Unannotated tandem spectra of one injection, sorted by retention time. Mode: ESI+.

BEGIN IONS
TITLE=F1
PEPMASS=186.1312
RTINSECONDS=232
75.022 8
83.080 9
114.966 9
127.089 16
135.089 6
137.054 8
144.040 8
145.106 23
159.006 7
163.115 100
181.125 30
182.127 5
186.128 30
END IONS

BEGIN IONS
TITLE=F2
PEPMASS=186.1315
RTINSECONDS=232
75.026 11
77.006 4
93.038 5
99.089 7
107.031 6
107.054 4
119.947 5
121.060 4
127.094 10
145.104 13
145.917 9
146.107 6
149.011 5
162.008 4
163.003 4
163.112 100
163.938 15
165.114 5
181.124 34
181.947 6
186.132 18
END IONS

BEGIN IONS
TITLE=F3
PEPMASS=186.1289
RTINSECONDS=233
83.083 5
84.962 8
89.041 9
99.061 24
127.089 20
128.094 8
128.941 9
141.149 4
145.103 34
159.007 8
162.001 8
163.114 100
164.114 15
177.007 7
181.125 36
181.152 8
186.130 33
END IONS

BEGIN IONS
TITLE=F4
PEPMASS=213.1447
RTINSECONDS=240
139.078 6
143.987 6
149.941 5
177.111 5
181.120 3
195.010 5
195.124 10
196.140 11
203.151 5
211.091 4
213.146 100
END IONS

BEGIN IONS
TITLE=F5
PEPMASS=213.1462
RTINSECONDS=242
97.992 7
125.985 21
131.930 6
135.081 8
135.119 7
162.003 10
162.061 9
166.981 7
170.043 7
176.145 8
177.028 10
177.160 8
178.993 6
180.009 10
195.115 8
201.951 15
207.018 5
213.146 100
END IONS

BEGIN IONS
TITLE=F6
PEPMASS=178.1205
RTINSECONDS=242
94.003 6
116.003 14
137.962 5
140.994 5
154.938 5
159.009 17
161.040 6
178.121 100
END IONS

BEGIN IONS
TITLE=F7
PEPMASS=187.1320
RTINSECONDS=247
75.027 6
79.018 4
89.041 6
102.967 4
121.071 6
127.111 5
140.996 4
143.995 5
145.102 17
146.109 7
159.009 10
163.114 100
163.906 5
163.931 6
164.115 18
167.033 6
174.078 7
177.017 5
181.127 22
182.129 4
END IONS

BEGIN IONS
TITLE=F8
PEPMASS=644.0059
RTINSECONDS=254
168.985 57
189.057 100
206.040 84
258.915 66
262.123 55
263.169 61
300.835 64
320.062 50
323.203 73
333.059 64
406.731 50
416.985 57
471.136 82
485.795 55
549.399 59
562.338 77
569.344 75
597.872 55
603.370 55
605.172 50
622.014 50
639.539 50
END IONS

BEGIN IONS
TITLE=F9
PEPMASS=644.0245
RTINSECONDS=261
249.082 64
289.993 64
313.195 77
334.091 59
396.008 92
399.480 62
434.256 82
466.408 69
471.012 62
483.240 69
484.980 79
486.409 72
501.023 67
524.025 67
554.921 79
570.032 64
581.945 59
583.276 85
587.573 67
600.102 97
640.993 100
641.902 67
END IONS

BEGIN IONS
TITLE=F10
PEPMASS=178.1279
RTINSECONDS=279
90.979 21
119.048 100
129.944 13
131.001 24
150.013 14
162.055 16
165.009 11
166.031 17
END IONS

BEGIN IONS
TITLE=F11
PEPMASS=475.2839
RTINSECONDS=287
136.078 8
198.908 6
200.025 7
201.947 9
261.060 7
264.877 6
288.984 5
295.929 7
299.001 8
339.870 8
371.243 14
373.079 7
384.475 6
399.204 7
416.422 7
416.967 7
424.501 8
430.314 9
432.810 6
433.732 7
455.299 7
475.285 100
END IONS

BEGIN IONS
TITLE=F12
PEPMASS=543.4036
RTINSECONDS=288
99.078 8
117.090 100
118.098 26
154.942 8
175.134 55
233.176 14
234.180 10
262.976 8
291.216 14
299.107 6
334.138 8
350.260 7
376.818 9
385.224 7
395.070 10
465.116 10
465.352 9
482.022 8
485.757 8
505.574 7
529.816 8
541.390 15
END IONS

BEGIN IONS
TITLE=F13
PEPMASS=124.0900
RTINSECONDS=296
79.017 6
105.043 5
124.086 100
END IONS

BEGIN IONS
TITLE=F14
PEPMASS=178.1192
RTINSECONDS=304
119.050 15
136.934 9
137.942 9
159.079 6
178.121 100
END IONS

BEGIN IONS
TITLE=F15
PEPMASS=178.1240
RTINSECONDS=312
116.000 55
119.049 100
152.024 31
156.952 23
158.960 32
172.949 44
END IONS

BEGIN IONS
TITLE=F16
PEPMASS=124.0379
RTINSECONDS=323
97.063 67
113.963 100
END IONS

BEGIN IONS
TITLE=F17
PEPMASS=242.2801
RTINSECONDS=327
115.051 9
193.060 10
209.077 6
219.121 9
226.095 6
242.284 100
END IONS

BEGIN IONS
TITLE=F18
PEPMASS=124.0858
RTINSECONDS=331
117.960 3
124.086 100
END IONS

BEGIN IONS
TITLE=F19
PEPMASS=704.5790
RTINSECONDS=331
86.094 10
117.092 9
124.996 7
136.920 8
142.951 9
184.072 100
185.075 13
215.965 7
263.031 7
321.269 6
342.130 7
346.083 8
357.238 5
372.247 9
383.040 8
486.170 10
560.060 11
603.268 8
611.900 9
616.045 7
647.838 5
677.410 9
END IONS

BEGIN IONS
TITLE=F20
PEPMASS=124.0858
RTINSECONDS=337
81.069 6
83.063 9
100.028 8
101.017 5
124.084 100
END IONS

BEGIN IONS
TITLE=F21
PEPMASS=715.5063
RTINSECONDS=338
77.058 9
103.059 10
117.089 100
118.093 8
135.083 7
157.121 13
175.097 8
175.130 99
191.125 10
232.163 10
233.173 39
234.174 9
260.136 12
267.061 9
291.215 9
409.302 7
412.977 7
425.307 10
462.984 7
465.335 9
466.365 7
480.799 7
END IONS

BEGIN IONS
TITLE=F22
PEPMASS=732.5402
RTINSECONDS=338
115.077 100
117.090 69
161.001 48
175.134 96
185.078 38
251.182 62
291.212 50
335.094 42
340.101 52
352.199 37
356.244 52
414.275 79
431.191 40
493.010 60
573.140 38
645.865 37
683.021 60
686.837 48
692.051 62
715.502 52
720.492 37
725.430 46
END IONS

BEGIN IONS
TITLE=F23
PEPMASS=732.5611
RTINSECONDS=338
83.049 13
117.088 20
147.052 10
173.096 12
175.131 13
184.069 11
185.073 12
199.985 16
233.173 24
291.211 11
303.061 10
331.022 9
346.969 10
534.953 9
575.001 9
648.442 10
688.983 12
692.963 10
715.269 11
715.544 18
729.011 10
732.550 100
END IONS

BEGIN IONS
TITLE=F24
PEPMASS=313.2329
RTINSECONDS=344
80.946 7
97.063 10
148.081 11
149.058 9
235.131 5
250.183 8
250.918 9
251.138 8
269.994 7
279.017 9
293.206 6
297.055 11
311.224 6
313.236 100
END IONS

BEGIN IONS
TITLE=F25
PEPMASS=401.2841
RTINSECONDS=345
74.938 6
99.985 10
115.960 32
211.083 6
222.044 7
248.126 12
266.924 7
273.129 11
295.977 9
316.986 9
319.916 9
325.982 8
330.179 9
340.229 8
356.998 7
370.747 6
377.006 6
378.006 6
397.001 8
399.245 10
399.307 8
401.284 100
END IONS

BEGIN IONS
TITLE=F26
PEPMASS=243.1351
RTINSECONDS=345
85.101 9
152.069 18
165.067 10
176.020 12
215.091 9
243.138 100
END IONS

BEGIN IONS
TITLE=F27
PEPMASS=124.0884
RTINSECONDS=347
83.060 7
84.045 9
107.058 8
124.086 100
END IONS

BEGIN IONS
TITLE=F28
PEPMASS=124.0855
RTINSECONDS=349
83.060 11
90.949 5
107.056 7
115.963 7
124.086 100
END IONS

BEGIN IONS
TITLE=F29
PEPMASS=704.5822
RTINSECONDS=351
84.868 6
115.076 6
134.091 6
151.017 5
165.095 5
184.072 100
185.082 13
315.889 4
374.339 5
434.887 4
483.033 5
500.769 4
518.014 4
543.052 4
644.022 8
647.085 3
651.025 5
704.578 11
END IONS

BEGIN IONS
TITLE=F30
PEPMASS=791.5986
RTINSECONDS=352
86.095 21
103.072 25
117.092 47
149.038 27
222.886 32
233.176 36
260.991 28
289.927 20
329.950 22
331.218 18
371.169 18
373.961 31
505.329 22
523.400 30
573.364 25
578.945 19
617.898 19
653.238 19
732.864 24
788.947 23
789.209 19
791.598 100
END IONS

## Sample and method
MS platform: maXis
Study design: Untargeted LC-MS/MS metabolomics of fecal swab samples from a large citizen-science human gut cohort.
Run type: blank
Title: AmericanGut3K dataset
